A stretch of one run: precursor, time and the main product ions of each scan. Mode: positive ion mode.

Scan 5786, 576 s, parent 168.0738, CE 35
55.151 8960; 64.000 8081; 67.004 7759; 83.507 10000; 91.562 8438; 109.974 8257; 115.569 8687; 124.348 9248

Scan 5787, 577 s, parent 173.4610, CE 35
50.379 5181; 67.936 6001; 82.318 4736; 90.787 4797; 110.323 4734; 128.711 5098; 131.778 4980; 132.053 4309
133.532 5483; 147.347 9614; 147.355 10000; 147.364 9424; 147.373 6572; 147.382 4546; 173.463 9648

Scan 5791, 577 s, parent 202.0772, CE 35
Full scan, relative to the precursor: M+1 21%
83.965 402; 202.077 10000

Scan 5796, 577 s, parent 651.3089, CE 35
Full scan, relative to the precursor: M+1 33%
89.059 9634; 93.049 9033; 111.051 7764; 122.998 7510; 272.097 8486; 361.701 8950; 403.849 8989; 625.227 10000

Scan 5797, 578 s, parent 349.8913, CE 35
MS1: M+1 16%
86.904 1659; 89.059 1750; 90.976 10000; 117.022 1638; 166.886 1571; 204.017 1812; 239.097 2137; 240.032 1687
281.904 1858; 310.371 1674

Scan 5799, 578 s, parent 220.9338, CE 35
62.013 2410; 63.024 2424; 87.044 2927; 90.976 10000; 190.868 2449

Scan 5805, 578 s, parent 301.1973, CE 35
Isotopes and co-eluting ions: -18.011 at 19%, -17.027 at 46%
59.060 10000; 78.977 1232; 127.010 1281; 129.016 1261; 136.015 1245; 164.920 4338; 186.911 1707; 265.012 1301

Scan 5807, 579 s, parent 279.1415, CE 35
57.070 477; 76.024 396; 83.086 355; 87.044 588; 107.896 347; 144.897 363; 149.023 2148; 171.096 412
173.051 670; 199.056 341; 201.045 388; 219.056 10000; 261.001 363; 279.142 2224

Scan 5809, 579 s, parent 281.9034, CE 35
67.894 1796; 78.736 1907; 85.260 2333; 90.976 6626; 128.202 2180; 156.693 2136; 173.459 10000; 235.613 1920
235.708 1989

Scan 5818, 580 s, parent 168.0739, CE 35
52.117 7676; 54.867 9014; 59.660 8384; 127.100 8643; 142.451 10000

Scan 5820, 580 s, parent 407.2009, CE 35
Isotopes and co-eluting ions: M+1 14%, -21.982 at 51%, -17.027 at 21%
72.939 714; 74.054 712; 95.871 822; 126.120 692; 139.918 740; 173.827 717; 185.130 953; 214.107 729
251.111 1331; 407.201 10000

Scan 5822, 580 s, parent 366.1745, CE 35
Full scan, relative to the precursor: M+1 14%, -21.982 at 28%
62.957 1456; 98.107 1407; 194.834 1179; 279.142 3223; 366.174 10000

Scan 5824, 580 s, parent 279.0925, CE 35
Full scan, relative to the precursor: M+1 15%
60.235 1322; 70.112 1162; 82.003 1129; 138.786 1105; 151.773 1096; 173.458 10000; 242.612 1112; 267.969 1119

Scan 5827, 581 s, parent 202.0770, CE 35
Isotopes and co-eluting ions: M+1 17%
102.091 699; 157.821 300; 158.169 347; 202.077 10000

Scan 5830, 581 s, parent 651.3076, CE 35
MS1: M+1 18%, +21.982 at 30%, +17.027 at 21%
82.984 3474; 96.912 2620; 103.885 3057; 106.022 3098; 109.977 2927; 186.123 4233; 214.155 3391; 268.129 3755
296.124 6943; 337.226 3071; 453.244 10000; 455.388 3159; 466.192 4102; 543.160 3499

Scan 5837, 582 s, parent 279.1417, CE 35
57.070 499; 80.948 366; 81.069 402; 126.841 400; 149.023 2276; 167.085 391; 173.051 954; 183.972 384
201.046 611; 219.056 10000; 279.141 656

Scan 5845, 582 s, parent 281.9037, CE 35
56.014 2898; 64.007 2496; 64.938 2654; 89.065 2969; 90.976 10000; 103.980 2379; 112.114 2883; 176.867 2576
267.203 2727

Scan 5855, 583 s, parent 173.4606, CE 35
64.813 3545; 65.234 3586; 65.810 3330; 70.589 4678; 73.678 4026; 84.431 3950; 95.257 3608; 173.461 10000

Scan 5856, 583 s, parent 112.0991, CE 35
56.049 1997; 69.044 3701; 70.065 2910; 83.060 5112; 84.080 2168; 98.083 4832; 112.099 10000

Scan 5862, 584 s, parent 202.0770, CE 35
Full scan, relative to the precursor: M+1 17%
54.016 363; 70.065 410; 115.086 379; 119.141 338; 121.986 398; 132.862 403; 169.135 411; 202.077 10000

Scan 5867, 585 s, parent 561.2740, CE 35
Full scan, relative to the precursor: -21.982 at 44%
94.986 753; 115.899 629; 185.218 682; 256.979 607; 288.921 782; 291.140 587; 417.010 619; 433.215 935
484.509 643; 484.556 568; 487.445 765; 561.274 10000

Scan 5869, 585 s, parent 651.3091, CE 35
126.931 6392; 167.888 7021; 175.899 10000; 225.907 6494; 226.911 9746; 232.245 7280; 403.914 7051

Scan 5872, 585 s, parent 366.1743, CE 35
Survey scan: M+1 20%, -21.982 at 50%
108.899 719; 265.126 3914; 322.148 2620; 366.174 10000

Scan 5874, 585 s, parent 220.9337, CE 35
71.019 2957; 72.994 2891; 90.976 10000; 118.902 2607; 121.994 3533; 122.062 3088; 127.013 3357; 135.018 2837
166.159 3005; 190.790 3455

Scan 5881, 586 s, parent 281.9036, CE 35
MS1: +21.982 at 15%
56.209 2585; 90.976 8057; 92.194 2700; 93.310 2313; 93.374 2629; 98.373 3616; 151.633 3093; 166.199 2773
173.457 10000; 249.873 2847

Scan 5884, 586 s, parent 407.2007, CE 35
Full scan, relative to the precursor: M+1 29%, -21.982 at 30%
70.039 333; 70.065 333; 251.714 351; 265.126 547; 308.994 407; 389.193 388; 407.201 10000

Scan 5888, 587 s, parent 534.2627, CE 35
83.888 554; 89.059 562; 334.698 590; 534.263 10000

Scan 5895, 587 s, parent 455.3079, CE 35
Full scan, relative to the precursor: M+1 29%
70.065 1248; 255.874 1219; 279.789 1188; 329.092 1479; 339.337 1160; 427.661 1238; 455.308 10000

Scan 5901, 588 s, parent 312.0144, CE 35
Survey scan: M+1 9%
100.943 745; 102.092 828; 134.018 4229; 176.040 10000; 181.777 640; 185.857 678

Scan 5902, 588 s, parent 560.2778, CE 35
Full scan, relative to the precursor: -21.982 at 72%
101.098 9028; 101.118 7744; 214.843 9429; 221.753 7725; 267.121 7832; 296.906 8486; 433.207 10000

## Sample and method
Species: Homo sapiens
MS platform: Obitrap ID-X Tribrid
Clinical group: deceased body donor
Decomposition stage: Fresh
Method: HILIC, positive ESI, metabolomics
Time: 2-10 days (fresh, pre-placement)
Material: tibial bone
Data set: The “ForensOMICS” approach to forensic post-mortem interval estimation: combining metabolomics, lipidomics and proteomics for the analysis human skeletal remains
